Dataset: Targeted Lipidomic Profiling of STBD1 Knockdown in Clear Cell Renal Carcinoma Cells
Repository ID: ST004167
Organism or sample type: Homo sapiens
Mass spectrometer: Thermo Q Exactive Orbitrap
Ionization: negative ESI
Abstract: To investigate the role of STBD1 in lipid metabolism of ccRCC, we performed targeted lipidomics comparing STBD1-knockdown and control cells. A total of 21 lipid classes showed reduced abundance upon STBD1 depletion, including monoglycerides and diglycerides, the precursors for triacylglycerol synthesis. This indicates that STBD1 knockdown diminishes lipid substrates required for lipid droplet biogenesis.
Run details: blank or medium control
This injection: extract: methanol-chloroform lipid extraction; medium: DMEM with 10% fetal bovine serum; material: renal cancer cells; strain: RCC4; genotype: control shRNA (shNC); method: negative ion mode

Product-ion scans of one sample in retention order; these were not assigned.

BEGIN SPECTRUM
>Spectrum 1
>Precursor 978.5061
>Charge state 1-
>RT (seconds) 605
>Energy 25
# m/z  abundance
823.774  17.22
800.952  18.95
797.525  18.44
774.547  100.00
464.316  28.98
327.233  95.26
283.242  56.40
124.954  14.29
118.092  14.00
112.984  45.31
79.894  14.15
END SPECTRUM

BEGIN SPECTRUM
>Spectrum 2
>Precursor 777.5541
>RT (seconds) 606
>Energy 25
# m/z  abundance
777.551  46.66
772.869  31.03
770.251  35.21
717.584  54.74
690.704  100.00
678.710  50.34
332.267  43.51
331.262  42.14
329.240  40.65
328.236  78.22
296.717  32.30
293.015  30.18
290.162  30.91
284.246  33.20
230.844  34.99
86.112  29.52
83.088  27.34
END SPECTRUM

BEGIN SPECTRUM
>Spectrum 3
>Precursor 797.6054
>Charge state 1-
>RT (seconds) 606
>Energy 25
# m/z  abundance
737.580  40.43
654.721  5.50
580.849  10.88
580.761  11.03
551.232  6.16
517.789  5.36
306.252  7.57
305.247  5.94
288.293  100.00
281.247  6.76
241.217  29.79
225.899  5.45
100.983  5.32
END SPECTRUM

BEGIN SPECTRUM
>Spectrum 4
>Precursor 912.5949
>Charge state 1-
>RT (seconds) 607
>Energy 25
# m/z  abundance
805.636  6.54
790.521  6.05
776.557  9.58
357.281  7.78
325.376  5.10
240.009  5.33
201.971  4.50
156.046  5.37
112.984  100.00
END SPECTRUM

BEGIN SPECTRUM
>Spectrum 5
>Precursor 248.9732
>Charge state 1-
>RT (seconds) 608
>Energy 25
# m/z  abundance
248.973  100.00
112.984  1.23
END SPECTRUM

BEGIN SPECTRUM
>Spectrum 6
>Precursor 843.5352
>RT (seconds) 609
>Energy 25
# m/z  abundance
775.544  42.02
378.861  18.75
328.236  70.36
327.234  60.40
284.247  25.95
283.240  34.81
205.179  17.68
155.848  16.71
120.879  17.61
112.984  100.00
END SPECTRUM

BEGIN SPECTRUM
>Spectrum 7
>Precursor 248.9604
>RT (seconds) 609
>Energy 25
# m/z  abundance
112.984  100.00
END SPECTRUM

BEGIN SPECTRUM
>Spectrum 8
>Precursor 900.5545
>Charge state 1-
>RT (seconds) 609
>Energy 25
# m/z  abundance
832.514  4.19
639.255  3.76
580.833  4.25
580.752  10.33
417.140  3.29
416.001  4.14
380.802  3.73
358.908  3.63
212.999  3.42
180.972  4.57
133.103  3.73
112.984  100.00
END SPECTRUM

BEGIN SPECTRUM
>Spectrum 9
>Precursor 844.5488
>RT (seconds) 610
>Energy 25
# m/z  abundance
784.586  37.87
776.559  23.69
520.341  5.07
436.282  4.14
357.280  52.93
327.233  3.88
309.280  6.34
295.295  3.42
295.264  44.19
281.249  100.00
267.233  11.60
112.984  4.52
END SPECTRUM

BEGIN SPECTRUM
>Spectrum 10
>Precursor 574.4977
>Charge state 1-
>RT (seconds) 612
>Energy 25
# m/z  abundance
333.143  81.49
325.094  75.59
298.316  100.00
269.093  77.29
170.912  75.10
91.004  65.72
END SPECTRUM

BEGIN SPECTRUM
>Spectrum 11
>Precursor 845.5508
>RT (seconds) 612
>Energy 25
# m/z  abundance
785.592  72.02
777.560  51.86
768.465  7.43
424.234  7.85
358.283  67.77
357.280  69.43
328.237  12.95
327.232  9.31
296.268  20.73
295.264  45.83
282.252  66.36
281.248  100.00
267.233  11.85
112.985  10.07
END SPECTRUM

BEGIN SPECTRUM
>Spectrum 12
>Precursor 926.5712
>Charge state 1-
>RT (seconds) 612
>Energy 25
# m/z  abundance
180.972  7.08
112.984  100.00
END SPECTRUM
